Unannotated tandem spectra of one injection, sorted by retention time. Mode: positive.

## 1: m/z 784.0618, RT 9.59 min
# MAJOR [over 20%]
117.0914,175.1336,186.1255,389.2514,447.2917,505.3365,563.3798,621.4199,679.4601,737.5009

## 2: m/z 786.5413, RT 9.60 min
# MAJOR [over 20%]
786.5411
# MINOR [up to 20%]
117.0914,175.1333,389.2502,447.2924,505.3376,563.3763,621.4178

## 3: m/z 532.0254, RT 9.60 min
# MAJOR [over 20%]
532.0255
# MINOR [up to 20%]
233.1140,261.1443,262.1503,275.1651,529.3774,529.8193,530.0207,530.3523,530.4091

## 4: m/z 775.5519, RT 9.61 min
# MAJOR [over 20%]
117.0912,157.1051,175.1346,389.2526,447.2914,505.3367,563.3777,621.4191,679.4614,737.5007

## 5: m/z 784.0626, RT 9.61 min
# MAJOR [over 20%]
117.0919,175.1342,186.1255,389.2511,447.2947,505.3358,563.3767,621.4158,679.4649,737.5016

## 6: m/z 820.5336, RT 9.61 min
# MAJOR [over 20%]
786.5425,787.0431,787.5456
# MINOR [up to 20%]
785.5339,788.0464,788.5497

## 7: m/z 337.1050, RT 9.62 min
# MAJOR [over 20%]
337.1046
# MINOR [up to 20%]
335.1807

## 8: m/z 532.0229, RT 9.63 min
# MAJOR [over 20%]
532.0255
# MINOR [up to 20%]
117.0912,261.1455,389.2528,447.2904,448.2929,467.3061,505.3324,529.3708,530.0166

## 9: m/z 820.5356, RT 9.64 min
# MAJOR [over 20%]
786.5405,787.0424,787.5458,788.0450
# MINOR [up to 20%]
785.5408,788.5461

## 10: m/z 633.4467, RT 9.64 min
# MAJOR [over 20%]
226.9523,631.4182,631.5215,633.4433
# MINOR [up to 20%]
158.9653,211.0968,445.3437,630.4301,630.4717,631.4843

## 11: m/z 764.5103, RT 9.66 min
# MAJOR [over 20%]
764.5087
# MINOR [up to 20%]
117.0939,175.1352,226.9540,337.1061,625.4126,715.4906,716.4871,761.5287,762.5355

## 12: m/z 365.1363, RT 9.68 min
# MAJOR [over 20%]
90.9778,365.1361
# MINOR [up to 20%]
105.0354,158.9665,226.9509,243.0983,363.2065,363.3750

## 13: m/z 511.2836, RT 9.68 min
# MAJOR [over 20%]
142.9389,508.5803,509.5865
# MINOR [up to 20%]
160.9519

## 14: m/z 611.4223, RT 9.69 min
# MAJOR [over 20%]
611.4282
# MINOR [up to 20%]
164.9219,337.1042,338.1060,423.3661,424.3737,608.4228,608.4634,609.3860,609.4529

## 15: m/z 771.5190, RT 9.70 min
# MAJOR [over 20%]
771.5164
# MINOR [up to 20%]
117.0931,175.1339,226.9525,389.2514,447.2945,505.3363,563.3763,679.4622,769.9250

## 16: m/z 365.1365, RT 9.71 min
# MAJOR [over 20%]
90.9774,365.1362
# MINOR [up to 20%]
105.0345,158.9649,226.9521,243.1011,363.1754,363.3725

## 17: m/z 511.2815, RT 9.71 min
# MAJOR [over 20%]
142.9389,508.5837,509.5868
# MINOR [up to 20%]
144.9355,160.9495,231.1063,508.4912

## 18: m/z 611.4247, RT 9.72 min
# MAJOR [over 20%]
611.4243
# MINOR [up to 20%]
158.9631,164.9224,608.3724,608.4824,608.5314,609.3819,609.4201,609.4719,609.9211

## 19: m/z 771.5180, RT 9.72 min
# MAJOR [over 20%]
771.5175
# MINOR [up to 20%]
175.1324,226.9516,337.1068,447.2939,563.3746,749.0197,769.5306,769.5760,769.9287

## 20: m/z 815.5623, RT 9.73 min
# MAJOR [over 20%]
815.5623
# MINOR [up to 20%]
117.0917,186.1259,389.2516,447.2918,505.3347,563.3729,621.4235,786.5409,787.0425

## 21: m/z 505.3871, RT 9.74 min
# MAJOR [over 20%]
505.3871
# MINOR [up to 20%]
503.2812,503.3575,503.4565

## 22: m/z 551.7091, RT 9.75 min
# MAJOR [over 20%]
142.9393,265.1409,551.7074
# MINOR [up to 20%]
144.9379,160.9505,170.1541,266.1441,511.2862,548.3954,549.4122

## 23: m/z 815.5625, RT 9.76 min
# MAJOR [over 20%]
815.5619
# MINOR [up to 20%]
117.0919,175.1342,389.2522,447.2931,505.3361,563.3804,621.4117,679.4637,737.5071

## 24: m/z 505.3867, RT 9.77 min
# MAJOR [over 20%]
505.3874
# MINOR [up to 20%]
184.8896,503.3691,503.4183,503.4579

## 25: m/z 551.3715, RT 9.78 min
# MAJOR [over 20%]
142.9391,551.3725
# MINOR [up to 20%]
144.9364,160.9507,170.1546,265.1408,548.3878,549.3663,549.4131,549.4801

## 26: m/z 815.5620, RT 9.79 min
# MAJOR [over 20%]
815.5618
# MINOR [up to 20%]
117.0919,389.2499,447.2903,505.3343,563.3746,621.4182,679.4594

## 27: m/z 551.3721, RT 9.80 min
# MAJOR [over 20%]
142.9393,551.3718
# MINOR [up to 20%]
170.1517,265.1425,389.2494,505.3387,548.4013,548.4477,549.4090

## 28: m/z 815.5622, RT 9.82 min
# MAJOR [over 20%]
815.5621
# MINOR [up to 20%]
389.2521,447.2956,505.3349,563.3759,621.4196,679.4597

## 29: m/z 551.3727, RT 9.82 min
# MAJOR [over 20%]
142.9395,551.3722
# MINOR [up to 20%]
160.9504,170.1551,265.1393,389.2499,548.4166,549.4144,549.4709

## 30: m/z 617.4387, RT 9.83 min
# MAJOR [over 20%]
617.4394
# MINOR [up to 20%]
164.9213,331.1506,333.1678,334.1747,477.9876,540.0051,558.0147,615.0807,615.4300

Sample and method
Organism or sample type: Homo sapiens
Mass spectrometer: impact
Preparation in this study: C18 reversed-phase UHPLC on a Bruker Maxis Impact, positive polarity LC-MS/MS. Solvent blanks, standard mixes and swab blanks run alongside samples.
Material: Stool
Method: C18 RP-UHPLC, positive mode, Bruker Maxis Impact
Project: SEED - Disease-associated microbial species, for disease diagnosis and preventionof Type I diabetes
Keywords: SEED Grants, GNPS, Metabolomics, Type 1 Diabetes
